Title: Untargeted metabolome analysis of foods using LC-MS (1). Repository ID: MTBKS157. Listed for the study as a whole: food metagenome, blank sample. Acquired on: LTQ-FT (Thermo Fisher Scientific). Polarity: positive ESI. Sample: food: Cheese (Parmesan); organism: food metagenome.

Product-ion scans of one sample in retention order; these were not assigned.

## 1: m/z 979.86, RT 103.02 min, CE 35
390.39 (2), 429.32 (2), 625.65 (4), 650.70 (3), 655.82 (4), 681.68 (2), 723.80 (70), 724.78 (52), 751.81 (100), 752.89 (82), 770.65 (3), 779.73 (67), 780.90 (61), 797.62 (4), 807.84 (75), 808.92 (52), 881.78 (5), 906.84 (2), 962.90 (11)

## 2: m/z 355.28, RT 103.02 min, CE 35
109.01 (16), 123.03 (9), 126.98 (11), 152.46 (2), 155.01 (18), 165.15 (3), 179.01 (3), 182.44 (10), 183.10 (100), 201.23 (2), 210.90 (7), 257.35 (3), 262.29 (3), 267.12 (14), 297.30 (2), 309.15 (4), 313.41 (6), 327.36 (4), 336.58 (31), 337.41 (27), 338.22 (2)

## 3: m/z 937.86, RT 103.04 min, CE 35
373.31 (8), 417.24 (10), 429.39 (5), 431.15 (3), 447.17 (2), 625.56 (100), 642.97 (24), 666.08 (5), 685.71 (3), 863.96 (13), 919.39 (5)

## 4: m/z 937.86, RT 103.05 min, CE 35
373.22 (8), 374.45 (3), 411.62 (3), 417.27 (15), 418.23 (5), 429.47 (5), 431.15 (6), 432.21 (2), 449.21 (2), 625.50 (100), 626.55 (60), 628.41 (3), 642.56 (12), 643.52 (11), 644.50 (4), 666.74 (3), 685.67 (3), 686.64 (4), 863.80 (8), 864.96 (9), 907.50 (3), 920.47 (3)

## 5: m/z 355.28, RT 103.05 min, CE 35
109.03 (17), 123.01 (7), 127.02 (30), 154.47 (9), 155.19 (13), 157.28 (5), 163.16 (7), 173.04 (5), 182.99 (100), 200.08 (3), 200.98 (4), 214.14 (4), 249.32 (3), 255.15 (7), 263.48 (5), 267.17 (44), 279.18 (12), 295.37 (3), 297.02 (5), 318.86 (4), 336.26 (11), 337.29 (43)

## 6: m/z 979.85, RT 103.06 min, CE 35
520.30 (16), 604.74 (4), 650.78 (7), 668.88 (4), 724.36 (26), 725.34 (34), 726.00 (9), 740.34 (5), 751.85 (37), 752.95 (100), 753.83 (72), 779.83 (29), 780.79 (51), 782.01 (37), 807.73 (25), 808.97 (47), 809.91 (41), 830.88 (7), 883.86 (5), 935.91 (4), 963.08 (13), 965.97 (6)

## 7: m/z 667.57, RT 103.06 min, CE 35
411.31 (14), 412.46 (20), 413.48 (16), 430.25 (9), 439.48 (31), 440.54 (67), 441.55 (51), 457.54 (16), 458.25 (14), 459.09 (21), 467.47 (32), 468.54 (100), 469.58 (98), 485.18 (13), 486.28 (38), 487.30 (26), 496.52 (31), 497.53 (25), 622.63 (12), 623.78 (8), 650.65 (33), 651.68 (45)

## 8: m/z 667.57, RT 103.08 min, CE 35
411.42 (19), 412.45 (14), 429.03 (4), 439.45 (74), 440.55 (42), 457.02 (24), 458.10 (16), 467.49 (100), 468.55 (67), 484.24 (5), 485.15 (37), 486.23 (23), 494.91 (5), 495.59 (20), 496.57 (12), 512.70 (4), 513.44 (3), 514.14 (3), 569.46 (4), 570.46 (4), 622.61 (4), 650.62 (15)

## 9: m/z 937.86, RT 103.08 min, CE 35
318.80 (4), 354.39 (8), 373.32 (15), 390.86 (4), 417.10 (23), 430.98 (17), 490.29 (7), 493.55 (7), 526.65 (6), 591.21 (3), 609.40 (6), 625.54 (100), 642.29 (6), 642.92 (8), 685.69 (18), 840.10 (5), 864.04 (8), 866.26 (3), 868.74 (7), 875.74 (6), 901.79 (8), 919.58 (9)

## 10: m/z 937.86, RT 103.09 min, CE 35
373.26 (5), 400.64 (4), 417.30 (59), 418.37 (5), 429.24 (9), 431.08 (28), 432.08 (6), 435.21 (7), 524.70 (4), 625.49 (64), 626.47 (100), 642.46 (16), 643.69 (17), 666.06 (4), 686.92 (6), 752.96 (4), 840.39 (4), 851.11 (4), 856.54 (4), 864.04 (11), 864.97 (12), 920.72 (17)

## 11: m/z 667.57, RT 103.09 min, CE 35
412.47 (19), 413.48 (8), 429.93 (12), 439.51 (50), 440.48 (89), 441.55 (40), 457.14 (13), 458.15 (23), 459.16 (13), 467.62 (48), 468.55 (100), 469.53 (62), 485.20 (18), 486.23 (40), 487.07 (15), 496.55 (20), 497.56 (8), 514.20 (20), 622.56 (14), 623.50 (9), 650.64 (40), 651.68 (34)

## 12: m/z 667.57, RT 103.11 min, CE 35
411.43 (17), 412.54 (6), 439.45 (84), 440.49 (36), 457.08 (26), 458.16 (12), 467.47 (100), 468.49 (47), 485.11 (35), 486.11 (13), 495.49 (17), 496.53 (7), 513.12 (10), 514.24 (3), 569.38 (2), 570.49 (2), 622.80 (4), 650.68 (12)

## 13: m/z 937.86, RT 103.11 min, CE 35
373.23 (11), 417.11 (25), 417.74 (3), 429.47 (11), 430.49 (4), 431.34 (24), 485.36 (3), 625.54 (100), 627.44 (4), 628.28 (5), 642.55 (13), 643.27 (8), 675.49 (6), 683.67 (4), 685.58 (6), 820.74 (3), 848.33 (3), 864.08 (29), 871.12 (3), 891.67 (6), 901.54 (3), 920.04 (36)

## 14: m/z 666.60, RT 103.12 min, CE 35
328.21 (41), 413.05 (12), 447.47 (15), 462.27 (9), 467.23 (20), 469.40 (9), 517.52 (15), 519.83 (24), 538.47 (18), 549.74 (11), 578.47 (19), 598.52 (11), 603.42 (48), 607.58 (10), 608.56 (23), 610.41 (13), 617.37 (49), 622.37 (21), 625.69 (11), 635.42 (55), 648.32 (100), 649.22 (38)

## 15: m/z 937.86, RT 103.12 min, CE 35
417.25 (100), 418.23 (20), 428.85 (8), 431.18 (43), 458.20 (9), 515.63 (12), 592.78 (9), 619.69 (8), 625.59 (74), 626.59 (64), 643.12 (27), 667.11 (7), 669.31 (13), 684.28 (11), 685.60 (26), 686.62 (20), 736.95 (10), 750.58 (10), 864.82 (12), 880.92 (8), 894.45 (8), 919.93 (11)

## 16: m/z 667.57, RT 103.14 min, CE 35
338.12 (3), 411.38 (13), 412.46 (11), 439.42 (78), 440.52 (63), 457.01 (23), 457.68 (3), 458.35 (12), 467.50 (100), 468.49 (68), 479.26 (6), 480.34 (3), 484.46 (9), 485.24 (33), 486.09 (31), 495.57 (15), 496.52 (14), 507.63 (3), 513.07 (8), 514.33 (5), 622.68 (4), 650.72 (15)

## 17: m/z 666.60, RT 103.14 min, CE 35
327.26 (26), 376.71 (28), 438.01 (27), 442.13 (55), 465.33 (46), 466.46 (30), 492.48 (30), 494.62 (27), 502.19 (48), 510.48 (39), 534.66 (33), 550.33 (32), 566.47 (29), 579.28 (40), 607.44 (63), 608.44 (27), 617.47 (31), 630.47 (55), 635.16 (88), 647.67 (71), 648.45 (100), 649.45 (50)

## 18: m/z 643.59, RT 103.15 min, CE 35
329.33 (16), 331.53 (11), 356.24 (14), 368.25 (17), 374.15 (11), 416.42 (13), 434.33 (18), 497.49 (16), 508.39 (18), 509.35 (11), 511.89 (11), 558.38 (12), 559.65 (18), 561.36 (22), 562.41 (13), 576.27 (100), 583.48 (15), 585.70 (15), 594.46 (12), 605.64 (20), 625.57 (58), 626.29 (10)

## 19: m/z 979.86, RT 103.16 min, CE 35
368.25 (3), 650.68 (9), 707.67 (4), 723.51 (8), 724.79 (44), 725.87 (29), 751.75 (12), 752.82 (82), 753.79 (100), 764.71 (3), 780.20 (40), 780.91 (92), 781.86 (56), 808.64 (32), 809.76 (18), 863.64 (3), 890.54 (3), 921.75 (3), 923.61 (4), 963.65 (17), 964.48 (4), 973.64 (3)

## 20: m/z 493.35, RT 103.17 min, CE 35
195.08 (14), 265.15 (3), 293.31 (29), 299.15 (12), 319.57 (2), 321.26 (58), 322.35 (4), 345.34 (3), 349.31 (13), 377.34 (22), 383.40 (3), 405.42 (100), 406.34 (5), 419.27 (3), 429.45 (2), 447.92 (6), 475.54 (8)

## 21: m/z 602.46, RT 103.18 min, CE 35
243.10 (4), 293.19 (3), 299.23 (3), 355.42 (2), 373.28 (3), 383.51 (5), 431.62 (2), 453.42 (100), 455.36 (3), 479.69 (3), 483.36 (2), 513.41 (3), 515.35 (2), 552.28 (4), 553.43 (2), 556.75 (2), 584.80 (6)

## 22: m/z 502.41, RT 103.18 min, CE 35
299.21 (3), 327.17 (4), 355.27 (4), 383.37 (5), 397.48 (2), 453.42 (100), 484.45 (3), 485.40 (5)

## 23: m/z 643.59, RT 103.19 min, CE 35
393.52 (12), 421.94 (20), 433.33 (16), 492.32 (16), 506.40 (12), 507.51 (13), 523.37 (14), 524.53 (14), 547.71 (13), 555.24 (16), 558.36 (41), 561.28 (45), 562.41 (34), 575.73 (26), 576.44 (61), 594.18 (23), 607.67 (21), 608.54 (15), 612.26 (47), 625.49 (100), 626.49 (50), 643.64 (14)

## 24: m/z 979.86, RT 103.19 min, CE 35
325.10 (8), 330.23 (5), 665.52 (5), 725.16 (75), 725.94 (6), 729.71 (6), 752.79 (74), 753.89 (60), 777.19 (8), 780.10 (50), 780.95 (100), 781.78 (62), 809.07 (26), 809.81 (6), 818.37 (5), 852.04 (6), 881.98 (6), 935.31 (18), 937.44 (8), 945.42 (12), 963.72 (34), 964.86 (11)

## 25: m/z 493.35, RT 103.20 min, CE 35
195.13 (25), 229.20 (5), 289.25 (3), 293.34 (38), 299.29 (15), 320.25 (8), 321.22 (91), 322.22 (8), 349.31 (24), 377.42 (22), 378.36 (9), 383.37 (11), 405.30 (100), 419.13 (3), 434.51 (4), 443.35 (5), 447.47 (6), 458.44 (3), 460.98 (9), 475.45 (20), 476.48 (4), 479.66 (5)

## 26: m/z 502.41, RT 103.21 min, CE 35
327.39 (4), 355.34 (5), 383.35 (3), 453.50 (100), 484.56 (2), 485.38 (2)

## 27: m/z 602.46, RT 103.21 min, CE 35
383.29 (3), 397.48 (3), 453.49 (100), 455.59 (4), 471.02 (4), 515.46 (3), 571.20 (2), 583.56 (2), 584.60 (4)

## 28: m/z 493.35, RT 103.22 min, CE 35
257.49 (9), 277.28 (17), 293.00 (8), 294.30 (10), 295.25 (40), 313.35 (9), 321.48 (13), 322.30 (31), 323.22 (50), 351.33 (100), 379.45 (44), 381.22 (11), 405.47 (8), 406.52 (9), 407.39 (19), 437.48 (20), 448.35 (10), 449.41 (12), 453.96 (9), 459.20 (10), 476.77 (15), 477.54 (29)

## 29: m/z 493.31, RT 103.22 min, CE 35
195.13 (12), 265.13 (3), 293.35 (23), 299.37 (12), 321.25 (100), 322.13 (5), 327.28 (4), 349.28 (21), 377.43 (33), 379.50 (3), 383.48 (10), 391.34 (4), 405.38 (96), 419.93 (3), 421.47 (2), 431.67 (3), 433.49 (5), 435.47 (4), 474.67 (5), 475.50 (15), 477.68 (3)

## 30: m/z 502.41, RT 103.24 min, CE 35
327.24 (3), 355.43 (6), 383.34 (2), 453.45 (100)

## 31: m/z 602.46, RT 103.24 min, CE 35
197.09 (2), 243.16 (2), 247.23 (2), 333.23 (4), 355.33 (4), 453.39 (100), 471.18 (4), 486.50 (2), 535.37 (3), 553.41 (4), 583.60 (4), 584.58 (4)

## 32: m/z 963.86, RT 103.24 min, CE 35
335.23 (2), 373.20 (5), 390.45 (3), 414.39 (3), 429.49 (5), 504.75 (6), 575.32 (2), 625.57 (100), 642.38 (7), 643.07 (7), 667.19 (3), 686.61 (3), 704.65 (4), 815.75 (5), 889.93 (22), 945.81 (4)

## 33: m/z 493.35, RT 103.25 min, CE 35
201.01 (18), 265.18 (20), 293.24 (42), 294.29 (43), 295.29 (100), 321.29 (51), 322.31 (87), 323.24 (50), 349.22 (23), 350.45 (54), 351.31 (86), 377.44 (21), 378.42 (97), 379.49 (52), 405.22 (18), 406.40 (85), 407.36 (38), 449.40 (28), 463.32 (23), 464.32 (31), 476.44 (26), 477.38 (58)

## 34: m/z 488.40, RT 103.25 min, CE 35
161.57 (4), 259.32 (3), 295.28 (3), 299.19 (34), 352.59 (4), 357.04 (2), 363.42 (5), 367.35 (3), 383.37 (66), 439.11 (4), 439.76 (3), 443.56 (3), 452.51 (6), 453.40 (100), 457.17 (11), 460.07 (2), 470.34 (20), 471.23 (30)

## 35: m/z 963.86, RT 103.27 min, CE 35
373.26 (7), 429.33 (9), 625.56 (100), 642.94 (21), 681.43 (3), 889.42 (3), 890.09 (10), 945.66 (4)

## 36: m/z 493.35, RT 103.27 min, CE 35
160.11 (15), 225.17 (9), 267.14 (7), 295.29 (83), 313.28 (10), 321.04 (22), 321.89 (16), 323.48 (33), 329.27 (15), 333.46 (23), 351.05 (18), 355.48 (9), 379.30 (18), 406.39 (22), 410.42 (7), 420.13 (13), 425.36 (15), 435.27 (11), 436.55 (16), 439.44 (12), 447.68 (15), 477.23 (100)

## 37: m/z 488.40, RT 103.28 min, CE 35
207.30 (5), 263.26 (5), 269.11 (5), 283.11 (4), 291.86 (4), 299.16 (28), 323.34 (5), 348.42 (4), 374.82 (6), 383.41 (100), 421.35 (3), 425.36 (3), 428.41 (5), 430.42 (7), 439.38 (14), 442.45 (7), 452.52 (5), 453.48 (16), 456.74 (4), 470.58 (10), 471.46 (17), 473.48 (5)

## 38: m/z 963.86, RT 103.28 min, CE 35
373.25 (10), 374.01 (3), 391.13 (3), 429.38 (9), 430.38 (3), 625.49 (100), 626.57 (66), 642.81 (19), 643.81 (13), 644.77 (4), 666.00 (3), 666.90 (5), 889.89 (5), 890.75 (10), 891.35 (2), 928.82 (2)

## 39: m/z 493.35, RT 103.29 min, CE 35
211.00 (11), 243.31 (10), 279.44 (11), 293.28 (67), 294.32 (26), 321.22 (94), 322.30 (56), 349.27 (52), 377.40 (100), 378.48 (18), 379.38 (17), 395.88 (15), 405.64 (31), 406.44 (45), 420.50 (14), 437.68 (9), 440.88 (7), 450.59 (7), 463.31 (34), 475.50 (19), 476.59 (27), 477.72 (25)

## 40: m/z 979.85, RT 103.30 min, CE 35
723.76 (100), 751.90 (5), 779.81 (4), 807.85 (19)

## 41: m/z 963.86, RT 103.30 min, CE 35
373.31 (3), 429.35 (5), 625.59 (100), 642.48 (3), 643.12 (20), 666.07 (5), 889.88 (18), 945.88 (2)

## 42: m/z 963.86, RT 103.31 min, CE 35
373.32 (5), 429.34 (5), 430.40 (6), 541.30 (2), 625.52 (100), 626.63 (63), 642.33 (3), 643.27 (20), 644.16 (8), 666.28 (4), 682.96 (2), 774.53 (3), 890.19 (6), 891.06 (23), 946.23 (2), 946.94 (2)

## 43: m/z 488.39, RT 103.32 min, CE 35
181.13 (6), 219.13 (3), 260.35 (5), 261.28 (6), 299.09 (25), 299.80 (5), 317.48 (3), 345.12 (4), 347.83 (4), 348.51 (8), 355.30 (3), 369.39 (4), 373.92 (4), 382.86 (4), 383.49 (34), 439.39 (15), 443.38 (4), 452.30 (6), 453.45 (100), 456.94 (9), 470.42 (22), 471.19 (27)

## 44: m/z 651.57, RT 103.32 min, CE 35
265.24 (6), 325.86 (6), 351.16 (15), 353.29 (16), 369.34 (30), 476.09 (6), 477.38 (5), 479.40 (14), 507.58 (7), 535.38 (8), 536.46 (5), 563.44 (19), 567.80 (6), 577.62 (100), 588.23 (11), 591.66 (20), 595.24 (32), 605.59 (6), 615.11 (5), 619.53 (7), 632.69 (10), 633.63 (24)

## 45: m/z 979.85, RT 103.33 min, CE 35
723.78 (100), 807.89 (21), 962.03 (2)

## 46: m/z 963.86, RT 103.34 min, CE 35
373.20 (6), 374.32 (2), 429.30 (7), 430.33 (4), 625.52 (100), 626.61 (60), 642.86 (18), 643.94 (13), 665.44 (2), 666.25 (3), 667.05 (4), 889.91 (9), 891.02 (10)

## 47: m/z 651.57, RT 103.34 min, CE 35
267.20 (15), 311.22 (13), 351.31 (18), 368.52 (13), 369.44 (30), 399.56 (10), 447.22 (11), 451.58 (10), 470.94 (8), 476.42 (7), 507.66 (20), 549.74 (10), 563.70 (12), 575.63 (14), 577.65 (100), 584.36 (10), 589.57 (10), 595.13 (17), 602.36 (15), 620.53 (20), 632.80 (26), 633.59 (24)

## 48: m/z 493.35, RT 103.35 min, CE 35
265.18 (7), 267.39 (3), 293.22 (70), 294.26 (16), 321.25 (100), 322.30 (46), 323.19 (3), 349.38 (38), 350.35 (19), 377.30 (96), 378.37 (29), 379.46 (4), 391.62 (4), 405.34 (7), 406.39 (15), 436.05 (3), 448.34 (3), 463.29 (13), 466.52 (6), 475.48 (7), 476.45 (9), 477.39 (7)

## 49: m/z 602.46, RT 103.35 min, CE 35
243.23 (17), 254.09 (14), 333.30 (19), 335.28 (14), 359.57 (13), 395.38 (11), 399.20 (17), 437.35 (100), 437.96 (10), 454.38 (21), 455.38 (81), 468.36 (13), 469.34 (22), 472.86 (38), 473.53 (32), 486.38 (13), 489.18 (14), 495.26 (11), 516.64 (16), 517.42 (13), 522.32 (10), 554.99 (15)

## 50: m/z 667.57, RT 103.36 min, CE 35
411.45 (29), 429.12 (8), 495.50 (100), 512.41 (4), 513.11 (32), 535.28 (3)

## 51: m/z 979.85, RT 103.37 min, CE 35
723.79 (100), 807.75 (25)

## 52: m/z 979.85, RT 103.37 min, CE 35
723.75 (77), 724.86 (100), 752.90 (3), 807.73 (16), 808.87 (30), 897.53 (2), 904.70 (2), 963.23 (12)

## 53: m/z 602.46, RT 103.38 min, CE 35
333.31 (17), 437.33 (97), 441.55 (8), 453.52 (16), 454.45 (76), 455.43 (100), 459.50 (17), 472.32 (8), 473.15 (43), 487.38 (12), 488.52 (13), 507.30 (8), 515.65 (20), 516.49 (13), 541.42 (8), 554.42 (9), 555.65 (10), 572.65 (8), 573.60 (11), 585.60 (19), 586.62 (26), 587.57 (16)

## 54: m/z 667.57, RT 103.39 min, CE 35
411.46 (13), 412.47 (35), 413.44 (13), 429.07 (4), 430.24 (9), 431.21 (3), 495.51 (18), 496.56 (100), 497.56 (47), 512.94 (8), 514.08 (36), 515.11 (16), 536.47 (2), 651.53 (3)

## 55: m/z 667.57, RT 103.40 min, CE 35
411.41 (33), 429.05 (10), 495.56 (100), 513.05 (39)

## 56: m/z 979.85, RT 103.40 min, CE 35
329.03 (3), 681.45 (2), 723.77 (100), 724.79 (90), 767.29 (4), 808.02 (22), 808.99 (26), 896.52 (3), 920.70 (3), 922.29 (2), 930.96 (4), 936.58 (3), 962.73 (2), 963.54 (21)

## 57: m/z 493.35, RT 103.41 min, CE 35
250.93 (10), 265.18 (16), 266.37 (8), 293.33 (80), 294.28 (19), 301.44 (5), 321.30 (98), 322.21 (16), 323.30 (11), 349.34 (54), 350.34 (11), 351.21 (11), 365.96 (8), 377.33 (100), 378.36 (39), 379.18 (6), 445.09 (21), 449.24 (10), 463.20 (8), 475.42 (5), 476.53 (23), 477.36 (5)

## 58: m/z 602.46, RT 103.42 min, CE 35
283.21 (8), 335.20 (16), 398.99 (7), 434.72 (9), 437.36 (100), 442.43 (6), 452.68 (8), 453.82 (16), 454.59 (39), 455.41 (72), 473.13 (31), 487.34 (10), 489.46 (9), 497.33 (6), 501.43 (11), 515.91 (7), 516.52 (7), 527.13 (7), 554.64 (8), 555.46 (8), 585.66 (14), 587.48 (7)

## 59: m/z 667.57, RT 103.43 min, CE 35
411.49 (39), 429.08 (8), 495.57 (100), 512.51 (4), 513.14 (32), 535.14 (2)

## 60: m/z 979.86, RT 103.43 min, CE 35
723.73 (100), 724.87 (52), 779.91 (2), 807.85 (23), 808.88 (14), 963.44 (7)

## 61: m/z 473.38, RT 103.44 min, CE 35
253.18 (11), 267.23 (18), 277.25 (16), 297.47 (8), 299.37 (8), 301.25 (20), 341.48 (10), 356.74 (8), 359.44 (9), 371.35 (15), 380.34 (13), 383.84 (12), 385.50 (22), 399.37 (47), 403.39 (13), 417.56 (25), 419.42 (10), 424.25 (9), 427.13 (18), 455.17 (100), 455.84 (12), 456.48 (12)

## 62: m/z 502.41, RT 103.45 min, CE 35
229.23 (2), 327.38 (4), 328.42 (5), 355.39 (2), 356.44 (5), 453.39 (38), 454.40 (100), 467.38 (3), 470.73 (2), 472.05 (2), 485.37 (3)

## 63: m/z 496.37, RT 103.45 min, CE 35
172.90 (10), 184.02 (65), 267.09 (19), 274.39 (13), 276.52 (10), 283.19 (24), 295.08 (22), 296.21 (8), 323.26 (65), 324.32 (60), 328.39 (8), 351.20 (30), 352.41 (8), 358.15 (18), 379.37 (41), 380.30 (39), 413.22 (11), 439.21 (7), 465.30 (44), 477.83 (40), 478.62 (100), 479.31 (89)
